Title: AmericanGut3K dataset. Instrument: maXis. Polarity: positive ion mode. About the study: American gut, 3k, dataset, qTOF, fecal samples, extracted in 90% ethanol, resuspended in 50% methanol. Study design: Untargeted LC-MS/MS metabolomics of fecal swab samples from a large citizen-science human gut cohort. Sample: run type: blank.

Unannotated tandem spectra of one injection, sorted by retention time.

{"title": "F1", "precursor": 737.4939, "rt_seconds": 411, "peakList": [[735.488, 1000], [737.495, 104]]}

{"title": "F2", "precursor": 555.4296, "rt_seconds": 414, "peakList": [[89.059, 26], [133.084, 29], [255.231, 1000], [256.235, 172], [257.238, 21], [537.399, 148], [538.404, 49], [555.430, 69]]}

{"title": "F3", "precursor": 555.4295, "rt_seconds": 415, "peakList": [[89.058, 23], [133.085, 29], [255.231, 1000], [256.234, 166], [537.400, 160], [538.404, 55], [555.430, 64]]}

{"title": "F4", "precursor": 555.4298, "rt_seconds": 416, "peakList": [[89.059, 34], [133.085, 26], [255.231, 1000], [256.234, 174], [537.401, 165], [538.404, 50], [555.429, 75]]}

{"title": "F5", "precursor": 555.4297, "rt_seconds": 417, "peakList": [[89.059, 25], [133.085, 27], [255.231, 1000], [256.234, 163], [537.400, 191], [538.405, 49], [555.430, 79]]}

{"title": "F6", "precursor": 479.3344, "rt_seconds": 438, "peakList": [[83.086, 47], [89.058, 91], [133.087, 80], [134.091, 30], [160.130, 36], [163.149, 34], [177.109, 48], [196.153, 32], [207.117, 35], [217.111, 32], [241.257, 80], [269.253, 54], [270.250, 49], [283.067, 31], [283.180, 32], [283.257, 53], [286.287, 42], [289.242, 37], [336.060, 32], [361.304, 30], [477.312, 34], [479.330, 1000]]}

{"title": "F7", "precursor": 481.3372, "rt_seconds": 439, "peakList": [[87.043, 53], [89.058, 237], [102.067, 31], [133.085, 264], [155.098, 29], [177.110, 155], [221.137, 44], [239.234, 28], [269.244, 22], [283.261, 1000], [284.266, 205], [479.335, 141]]}

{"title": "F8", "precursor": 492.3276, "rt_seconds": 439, "peakList": [[83.087, 29], [85.101, 36], [89.059, 121], [133.085, 144], [144.075, 33], [166.091, 43], [171.136, 169], [177.109, 52], [193.116, 21], [200.118, 22], [239.236, 74], [240.243, 29], [255.227, 54], [256.233, 37], [281.244, 23], [283.176, 39], [283.262, 1000], [284.265, 311], [285.271, 24], [297.241, 29], [333.196, 22], [489.290, 34]]}

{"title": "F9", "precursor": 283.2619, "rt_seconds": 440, "peakList": [[97.090, 103], [105.066, 75], [123.080, 47], [133.082, 81], [171.113, 92], [179.100, 56], [191.181, 114], [241.885, 44], [269.009, 69], [283.260, 1000]]}

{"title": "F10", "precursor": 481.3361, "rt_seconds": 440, "peakList": [[87.043, 23], [89.059, 203], [131.068, 25], [133.085, 208], [177.110, 117], [199.124, 26], [221.135, 58], [239.235, 56], [283.263, 1000], [284.267, 175], [479.334, 53]]}

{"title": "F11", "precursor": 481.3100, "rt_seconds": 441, "peakList": [[85.101, 29], [87.043, 27], [89.059, 210], [102.068, 22], [109.101, 25], [133.085, 220], [155.098, 52], [177.110, 119], [188.102, 24], [199.125, 32], [221.137, 35], [239.234, 49], [283.262, 985], [284.266, 292], [285.267, 25], [309.189, 22], [470.315, 26], [478.832, 21], [479.333, 64], [481.306, 1000]]}

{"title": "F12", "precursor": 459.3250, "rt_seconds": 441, "peakList": [[80.054, 32], [87.042, 27], [89.058, 210], [90.060, 25], [95.083, 27], [133.085, 133], [177.109, 131], [199.121, 25], [221.132, 35], [239.237, 38], [283.262, 1000], [284.266, 142], [307.257, 23], [457.353, 211]]}

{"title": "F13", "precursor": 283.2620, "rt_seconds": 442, "peakList": [[81.070, 74], [85.103, 63], [109.100, 53], [133.098, 57], [138.136, 72], [151.149, 59], [157.117, 39], [223.096, 84], [229.237, 59], [264.234, 47], [283.259, 1000]]}

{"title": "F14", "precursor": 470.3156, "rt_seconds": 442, "peakList": [[83.086, 28], [85.099, 54], [89.059, 66], [99.119, 35], [110.106, 27], [121.104, 29], [133.084, 59], [177.114, 95], [188.100, 33], [239.235, 106], [260.729, 27], [283.179, 20], [283.262, 1000], [284.266, 311], [287.274, 20], [289.296, 23], [294.318, 34], [322.312, 28], [333.182, 29], [467.302, 26], [470.314, 69]]}

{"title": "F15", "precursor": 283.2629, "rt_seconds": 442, "peakList": [[97.100, 35], [127.077, 39], [139.109, 56], [193.121, 60], [219.872, 41], [227.141, 37], [229.967, 49], [249.918, 72], [283.259, 1000]]}

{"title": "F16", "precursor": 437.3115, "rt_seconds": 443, "peakList": [[80.055, 27], [87.044, 30], [89.059, 347], [90.061, 43], [98.981, 59], [124.080, 46], [131.068, 24], [133.085, 349], [146.093, 38], [155.098, 67], [177.112, 216], [178.110, 43], [199.125, 40], [221.140, 28], [239.241, 46], [240.243, 28], [283.262, 1000], [284.265, 164], [285.728, 23], [377.268, 49], [434.779, 40], [435.310, 75]]}

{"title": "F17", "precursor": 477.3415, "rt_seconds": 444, "peakList": [[89.058, 34], [117.052, 21], [121.017, 25], [138.137, 27], [143.105, 35], [191.092, 23], [196.169, 21], [211.196, 22], [228.207, 22], [233.081, 23], [239.242, 43], [255.231, 1000], [256.232, 251], [257.240, 56], [283.263, 190], [284.273, 31], [295.212, 25], [299.259, 21], [309.183, 21], [330.101, 27], [419.198, 21], [475.278, 28]]}

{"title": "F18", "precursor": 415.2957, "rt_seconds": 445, "peakList": [[80.052, 60], [85.098, 93], [89.059, 395], [95.083, 105], [97.098, 75], [123.114, 113], [125.131, 94], [133.083, 122], [137.128, 71], [149.966, 52], [154.124, 55], [239.238, 122], [240.235, 47], [241.124, 47], [283.262, 1000], [284.267, 119], [295.264, 81], [328.211, 49], [355.285, 186], [412.762, 107], [413.270, 55], [413.324, 197]]}

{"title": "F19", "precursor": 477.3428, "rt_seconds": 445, "peakList": [[99.080, 57], [105.069, 51], [117.051, 28], [130.078, 36], [132.072, 29], [157.118, 29], [161.080, 28], [161.131, 28], [171.135, 40], [199.165, 45], [200.011, 29], [209.121, 50], [215.180, 47], [221.102, 34], [241.164, 38], [255.231, 1000], [256.233, 132], [283.263, 188], [284.265, 56], [297.269, 40], [339.314, 33], [457.422, 33]]}

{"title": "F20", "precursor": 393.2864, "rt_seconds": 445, "peakList": [[89.057, 346], [95.089, 58], [99.118, 64], [109.100, 125], [133.085, 432], [137.130, 72], [155.094, 66], [163.024, 75], [177.117, 97], [195.114, 111], [202.874, 89], [205.132, 61], [213.171, 97], [239.172, 86], [239.234, 136], [270.014, 108], [275.264, 89], [283.171, 61], [283.262, 1000], [284.268, 382], [288.069, 75], [334.332, 83]]}

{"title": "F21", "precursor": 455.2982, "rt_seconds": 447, "peakList": [[91.056, 51], [109.099, 60], [117.088, 80], [133.090, 75], [142.122, 80], [154.125, 111], [160.075, 55], [163.147, 55], [174.103, 51], [181.118, 53], [203.186, 60], [221.149, 62], [242.036, 67], [252.984, 58], [255.226, 53], [284.262, 53], [321.275, 64], [335.235, 71], [337.317, 53], [395.303, 53], [395.738, 58], [455.297, 1000]]}

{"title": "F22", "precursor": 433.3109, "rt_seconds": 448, "peakList": [[98.985, 62], [107.084, 50], [123.114, 50], [151.097, 48], [152.095, 54], [189.155, 38], [199.169, 106], [235.235, 69], [240.103, 57], [240.244, 38], [255.233, 1000], [256.234, 55], [256.248, 66], [259.257, 64], [260.865, 45], [283.257, 164], [296.265, 43], [299.261, 52], [313.282, 40], [315.303, 57], [326.788, 40], [375.290, 42]]}

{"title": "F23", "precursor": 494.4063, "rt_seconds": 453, "peakList": [[283.263, 1000], [284.266, 282], [477.381, 121], [494.405, 52]]}

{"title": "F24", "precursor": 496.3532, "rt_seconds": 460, "peakList": [[89.059, 48], [95.085, 32], [99.079, 32], [111.116, 37], [113.130, 31], [117.093, 56], [133.086, 142], [146.097, 27], [177.115, 59], [209.160, 24], [221.133, 48], [283.262, 1000], [284.265, 89], [319.227, 24], [407.317, 23], [434.366, 25], [477.332, 23], [477.375, 103], [478.384, 29], [485.845, 36], [494.398, 40], [494.562, 92]]}

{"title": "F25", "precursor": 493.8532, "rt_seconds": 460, "peakList": [[80.053, 22], [87.017, 28], [87.042, 30], [89.059, 84], [99.079, 53], [99.117, 31], [133.084, 69], [146.095, 26], [155.182, 32], [157.117, 26], [175.135, 35], [177.115, 53], [221.137, 25], [233.172, 66], [254.139, 51], [282.226, 24], [283.231, 132], [283.263, 1000], [284.266, 179], [433.347, 43], [477.377, 106], [478.379, 36]]}

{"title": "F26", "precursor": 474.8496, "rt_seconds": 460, "peakList": [[89.059, 98], [102.066, 24], [103.035, 27], [124.081, 115], [133.083, 57], [146.091, 25], [169.114, 28], [177.108, 98], [209.105, 26], [222.149, 28], [283.263, 1000], [284.267, 145], [297.273, 26], [309.185, 27], [309.279, 274], [310.283, 67], [335.295, 26], [415.338, 33], [417.153, 24], [459.283, 31], [459.366, 24], [473.305, 57]]}

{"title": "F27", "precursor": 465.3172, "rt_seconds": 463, "peakList": [[81.070, 130], [83.083, 73], [95.075, 71], [97.101, 92], [109.108, 111], [123.119, 147], [186.036, 130], [191.175, 79], [259.119, 68], [265.161, 73], [283.265, 92], [299.064, 71], [309.274, 79], [310.230, 87], [345.272, 103], [345.299, 71], [346.281, 114], [351.186, 79], [405.299, 160], [411.318, 106], [463.324, 109], [465.314, 1000]]}

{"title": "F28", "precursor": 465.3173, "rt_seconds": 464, "peakList": [[83.010, 104], [85.101, 125], [97.102, 128], [121.098, 107], [144.077, 104], [159.116, 125], [163.092, 197], [177.115, 125], [177.160, 118], [183.149, 156], [232.128, 111], [239.147, 187], [279.273, 107], [283.735, 104], [311.221, 121], [403.045, 138], [405.290, 187], [406.308, 180], [407.288, 149], [415.240, 121], [421.352, 114], [465.322, 1000]]}

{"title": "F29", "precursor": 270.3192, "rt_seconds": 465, "peakList": [[114.154, 20], [248.803, 14], [251.202, 17], [270.315, 1000]]}

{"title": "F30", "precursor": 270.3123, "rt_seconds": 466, "peakList": [[85.101, 138], [150.971, 20], [218.866, 28], [270.315, 1000]]}

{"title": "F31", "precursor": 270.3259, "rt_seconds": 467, "peakList": [[95.085, 1000], [155.971, 912], [179.069, 677], [193.140, 677]]}

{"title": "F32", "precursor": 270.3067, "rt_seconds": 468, "peakList": [[85.100, 1000], [171.128, 470], [211.124, 673], [268.328, 408]]}

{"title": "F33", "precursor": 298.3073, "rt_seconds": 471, "peakList": [[83.082, 59], [85.067, 71], [119.086, 75], [130.122, 63], [141.118, 42], [145.095, 71], [169.170, 50], [170.150, 33], [178.131, 33], [199.147, 57], [201.165, 52], [206.979, 38], [238.254, 44], [256.227, 50], [256.261, 491], [257.267, 172], [280.302, 33], [282.058, 44], [296.296, 61], [298.310, 1000]]}

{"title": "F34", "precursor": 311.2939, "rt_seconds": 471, "peakList": [[81.049, 70], [85.101, 136], [113.089, 95], [123.120, 111], [125.098, 51], [125.132, 79], [173.126, 79], [197.124, 79], [199.154, 117], [219.125, 123], [268.267, 51], [268.301, 89], [289.287, 79], [293.297, 117], [311.297, 1000]]}

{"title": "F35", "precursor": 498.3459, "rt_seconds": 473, "peakList": [[89.059, 244], [90.064, 24], [95.083, 38], [109.099, 22], [133.084, 167], [134.088, 34], [135.117, 26], [151.146, 27], [155.100, 29], [177.111, 79], [221.140, 58], [261.254, 26], [311.294, 1000], [312.298, 238], [313.301, 48], [425.286, 26], [495.320, 45], [495.831, 28], [496.323, 21], [498.345, 116]]}

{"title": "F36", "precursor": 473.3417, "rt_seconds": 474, "peakList": [[87.041, 34], [89.059, 264], [111.116, 34], [133.084, 243], [171.138, 91], [177.111, 134], [178.115, 27], [199.170, 30], [221.138, 42], [227.197, 73], [283.267, 85], [311.294, 1000], [312.295, 214], [470.350, 43]]}

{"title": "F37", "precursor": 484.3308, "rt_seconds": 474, "peakList": [[89.060, 126], [95.084, 54], [109.100, 48], [123.112, 43], [133.084, 93], [137.134, 27], [166.086, 73], [171.139, 40], [177.109, 33], [191.186, 38], [267.269, 32], [311.203, 37], [311.293, 1000], [312.293, 182], [333.742, 51], [351.206, 44], [405.734, 29], [427.274, 36], [429.262, 33], [437.247, 31], [481.342, 39], [481.820, 28]]}

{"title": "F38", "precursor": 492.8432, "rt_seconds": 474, "peakList": [[85.100, 22], [87.044, 38], [89.059, 230], [95.083, 33], [97.100, 45], [102.066, 45], [109.102, 22], [123.115, 23], [133.086, 308], [155.097, 35], [171.137, 24], [177.109, 76], [190.122, 22], [221.137, 58], [227.202, 38], [265.158, 23], [268.275, 23], [297.281, 94], [298.283, 25], [311.295, 1000], [312.296, 206]]}

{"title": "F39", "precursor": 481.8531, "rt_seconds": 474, "peakList": [[85.100, 70], [87.044, 47], [89.057, 97], [133.084, 151], [144.073, 34], [166.069, 48], [171.137, 98], [176.150, 29], [177.111, 139], [227.197, 79], [239.150, 30], [267.272, 45], [310.949, 29], [311.249, 52], [311.294, 1000], [312.293, 188], [313.288, 35], [361.307, 58], [441.280, 31], [463.406, 103], [464.398, 45], [480.299, 30]]}

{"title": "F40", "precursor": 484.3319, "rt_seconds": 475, "peakList": [[87.043, 31], [89.058, 117], [95.084, 43], [117.092, 41], [119.084, 32], [133.083, 71], [137.135, 41], [144.077, 48], [177.116, 40], [188.103, 61], [207.212, 37], [210.118, 39], [267.261, 52], [268.270, 30], [311.227, 33], [311.293, 1000], [312.294, 271], [313.300, 39], [421.245, 35], [464.414, 40], [465.405, 45], [481.271, 67]]}

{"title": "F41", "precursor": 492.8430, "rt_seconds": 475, "peakList": [[85.101, 37], [89.059, 190], [90.062, 42], [97.099, 46], [131.067, 32], [133.085, 144], [175.094, 27], [177.110, 82], [199.122, 32], [201.112, 21], [221.137, 37], [267.265, 41], [297.276, 49], [298.287, 36], [309.180, 21], [311.294, 1000], [312.298, 188]]}

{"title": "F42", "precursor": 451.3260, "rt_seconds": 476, "peakList": [[81.070, 34], [87.044, 30], [89.058, 217], [95.084, 38], [123.116, 43], [133.083, 307], [152.155, 26], [171.138, 114], [175.090, 87], [177.109, 91], [183.175, 26], [199.122, 22], [221.138, 22], [227.195, 78], [284.183, 23], [311.294, 1000], [312.297, 141], [313.300, 31]]}

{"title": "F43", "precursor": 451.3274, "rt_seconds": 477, "peakList": [[85.099, 36], [89.058, 186], [90.062, 70], [95.084, 46], [98.983, 86], [109.099, 35], [133.084, 285], [155.097, 37], [171.135, 102], [175.090, 65], [177.110, 228], [183.174, 33], [199.120, 37], [221.139, 48], [227.204, 59], [228.201, 32], [265.162, 34], [267.267, 41], [311.294, 1000], [312.299, 370], [313.302, 37], [327.205, 32]]}

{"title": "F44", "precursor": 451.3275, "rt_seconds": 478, "peakList": [[81.068, 57], [87.042, 51], [89.059, 234], [98.983, 45], [111.115, 37], [133.084, 401], [171.136, 56], [175.092, 53], [177.109, 191], [178.116, 47], [197.100, 40], [213.201, 44], [221.138, 49], [227.201, 75], [228.218, 36], [239.144, 43], [243.147, 40], [265.109, 36], [265.159, 43], [311.295, 1000], [312.298, 130], [448.792, 66]]}

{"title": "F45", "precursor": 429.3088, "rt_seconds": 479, "peakList": [[87.078, 51], [89.060, 91], [90.050, 39], [96.091, 49], [107.084, 41], [121.098, 59], [133.086, 169], [152.065, 85], [167.068, 49], [169.100, 47], [171.137, 135], [172.146, 64], [177.111, 88], [179.127, 41], [227.188, 69], [285.220, 39], [311.294, 1000], [312.301, 166], [327.208, 41], [426.792, 69], [427.268, 56], [427.303, 61]]}

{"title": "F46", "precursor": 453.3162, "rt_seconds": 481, "peakList": [[81.072, 71], [85.099, 44], [89.067, 90], [98.986, 71], [109.103, 60], [133.083, 46], [141.123, 79], [146.988, 79], [165.154, 71], [173.132, 55], [184.176, 101], [207.179, 95], [291.226, 84], [311.292, 131], [312.300, 134], [403.001, 142], [453.322, 1000]]}

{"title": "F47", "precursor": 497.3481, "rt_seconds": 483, "peakList": [[83.087, 25], [94.945, 28], [98.983, 38], [117.093, 37], [138.095, 28], [138.132, 27], [149.092, 28], [171.135, 25], [176.100, 26], [177.076, 29], [191.181, 30], [199.166, 28], [221.229, 30], [311.294, 288], [317.318, 57], [336.125, 29], [363.137, 32], [437.094, 25], [494.147, 35], [494.570, 72], [495.570, 74], [497.346, 1000]]}

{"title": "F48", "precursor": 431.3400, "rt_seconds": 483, "peakList": [[81.069, 33], [85.099, 35], [87.038, 26], [89.059, 47], [109.099, 35], [119.065, 22], [133.086, 29], [136.032, 31], [136.118, 26], [158.977, 26], [180.982, 44], [195.124, 32], [283.262, 182], [298.787, 23], [311.294, 1000], [312.294, 210], [313.297, 34], [353.320, 26], [403.118, 26]]}

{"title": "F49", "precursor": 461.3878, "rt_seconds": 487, "peakList": [[85.103, 60], [88.044, 67], [95.086, 90], [133.082, 97], [146.107, 97], [179.102, 70], [244.171, 85], [283.263, 110], [284.265, 77], [299.070, 50], [311.294, 1000], [312.296, 222], [370.201, 65], [370.282, 52], [458.350, 72]]}

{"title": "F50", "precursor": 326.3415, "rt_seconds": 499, "peakList": [[88.074, 66], [145.102, 69], [159.114, 141], [187.234, 98], [188.147, 58], [199.146, 89], [201.163, 52], [266.157, 63], [284.297, 427], [285.299, 72], [305.681, 55], [324.328, 144], [326.344, 1000]]}

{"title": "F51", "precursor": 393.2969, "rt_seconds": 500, "peakList": [[83.085, 49], [89.058, 61], [109.099, 282], [113.130, 39], [135.114, 44], [137.136, 54], [139.119, 44], [143.068, 46], [147.077, 48], [149.022, 183], [167.032, 90], [178.092, 49], [182.114, 49], [218.196, 41], [238.098, 61], [281.159, 68], [333.193, 61], [377.271, 48], [377.341, 58], [391.261, 42], [391.299, 92], [393.301, 1000]]}

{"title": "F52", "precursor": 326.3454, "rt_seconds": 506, "peakList": [[84.077, 24], [145.099, 27], [159.114, 37], [173.098, 21], [279.219, 25], [284.243, 25], [284.295, 1000], [285.297, 117], [286.303, 27], [324.320, 40], [326.341, 799]]}

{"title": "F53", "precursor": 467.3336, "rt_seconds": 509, "peakList": [[89.060, 34], [123.118, 64], [148.120, 42], [167.139, 36], [171.040, 38], [185.132, 68], [205.117, 58], [227.198, 80], [228.193, 34], [241.134, 74], [242.288, 40], [249.256, 42], [267.133, 48], [349.338, 54], [381.127, 54], [385.311, 32], [405.373, 50], [407.333, 48], [464.337, 38], [465.363, 42], [467.331, 1000]]}

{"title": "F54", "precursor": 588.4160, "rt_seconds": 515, "peakList": [[87.041, 83], [89.060, 59], [95.085, 44], [109.098, 54], [115.085, 38], [133.081, 62], [149.133, 47], [173.153, 66], [199.169, 54], [219.210, 52], [227.201, 1000], [228.199, 88], [255.230, 37], [309.282, 55], [311.291, 136], [345.356, 99], [346.358, 69], [465.392, 94], [466.399, 44], [525.419, 101], [585.432, 421], [586.434, 159]]}

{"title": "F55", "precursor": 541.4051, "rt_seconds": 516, "peakList": [[87.044, 38], [89.061, 45], [115.073, 82], [142.006, 38], [151.138, 36], [156.110, 48], [184.129, 68], [197.153, 42], [282.280, 72], [283.274, 49], [286.260, 38], [300.299, 38], [309.284, 66], [311.271, 39], [485.462, 48], [487.351, 45], [497.445, 43], [538.441, 48], [538.530, 46], [539.400, 116], [539.527, 48], [541.408, 1000]]}

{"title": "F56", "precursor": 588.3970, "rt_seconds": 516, "peakList": [[89.059, 61], [97.101, 35], [109.102, 40], [115.112, 45], [117.090, 88], [125.130, 39], [133.083, 75], [163.147, 33], [177.115, 33], [199.168, 57], [227.200, 1000], [228.200, 123], [255.229, 61], [301.198, 39], [345.352, 107], [406.377, 68], [465.399, 52], [466.379, 39], [525.418, 58], [585.435, 177], [585.905, 67], [586.424, 143]]}

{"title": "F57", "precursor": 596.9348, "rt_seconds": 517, "peakList": [[123.114, 73], [133.085, 98], [151.147, 73], [175.135, 52], [193.014, 59], [227.198, 1000], [228.198, 153], [255.228, 65], [256.087, 66], [283.268, 67], [298.723, 54], [310.313, 51], [311.298, 188], [312.297, 54], [327.336, 58], [339.336, 223], [417.373, 140], [418.363, 63], [477.395, 60], [577.463, 94], [593.423, 58], [595.385, 126]]}

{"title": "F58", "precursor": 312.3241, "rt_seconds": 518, "peakList": [[82.070, 40], [87.043, 53], [97.098, 44], [99.110, 66], [137.131, 57], [209.013, 44], [209.174, 42], [270.280, 86], [270.316, 28], [292.303, 36], [310.107, 61], [310.237, 61], [310.289, 95], [312.325, 1000]]}

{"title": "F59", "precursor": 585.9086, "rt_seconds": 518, "peakList": [[85.097, 83], [89.059, 84], [95.082, 77], [109.100, 89], [121.100, 64], [133.084, 73], [135.116, 79], [183.174, 74], [199.174, 79], [227.200, 1000], [249.261, 66], [257.178, 80], [283.261, 64], [343.351, 64], [345.348, 153], [385.378, 73], [405.373, 95], [465.392, 88], [525.410, 96], [583.421, 126], [583.453, 78], [585.907, 234]]}

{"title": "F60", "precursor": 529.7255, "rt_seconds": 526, "peakList": [[87.042, 123], [99.079, 130], [108.086, 70], [117.073, 70], [117.089, 220], [133.088, 84], [146.113, 382], [165.161, 127], [167.107, 80], [175.133, 382], [199.089, 70], [199.169, 1000], [200.172, 109], [227.201, 991], [228.195, 148], [233.173, 266], [234.173, 109], [255.228, 107], [311.289, 84], [332.330, 111], [513.244, 77], [527.439, 93]]}

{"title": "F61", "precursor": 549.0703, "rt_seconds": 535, "peakList": [[99.079, 134], [101.093, 187], [108.087, 417], [115.075, 96], [117.089, 1000], [146.110, 144], [175.133, 770], [176.136, 184], [233.130, 112], [233.175, 238], [251.183, 96], [262.191, 94], [262.712, 91], [283.100, 99], [291.199, 86], [297.229, 72], [311.290, 99], [349.247, 72], [353.321, 80], [489.386, 120], [547.344, 94], [547.470, 80]]}

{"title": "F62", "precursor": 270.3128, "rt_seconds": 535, "peakList": [[85.102, 63], [116.028, 18], [151.145, 13], [267.834, 11], [270.314, 1000]]}

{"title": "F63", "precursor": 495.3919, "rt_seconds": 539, "peakList": [[87.043, 194], [98.984, 1000], [134.085, 75], [175.135, 75], [267.174, 430], [268.164, 90], [277.803, 57], [311.314, 102], [373.370, 60], [392.361, 75], [433.364, 48], [435.354, 158], [451.353, 81], [457.330, 110], [467.355, 54], [476.387, 81], [489.549, 69], [492.914, 81], [493.383, 60], [495.394, 155]]}
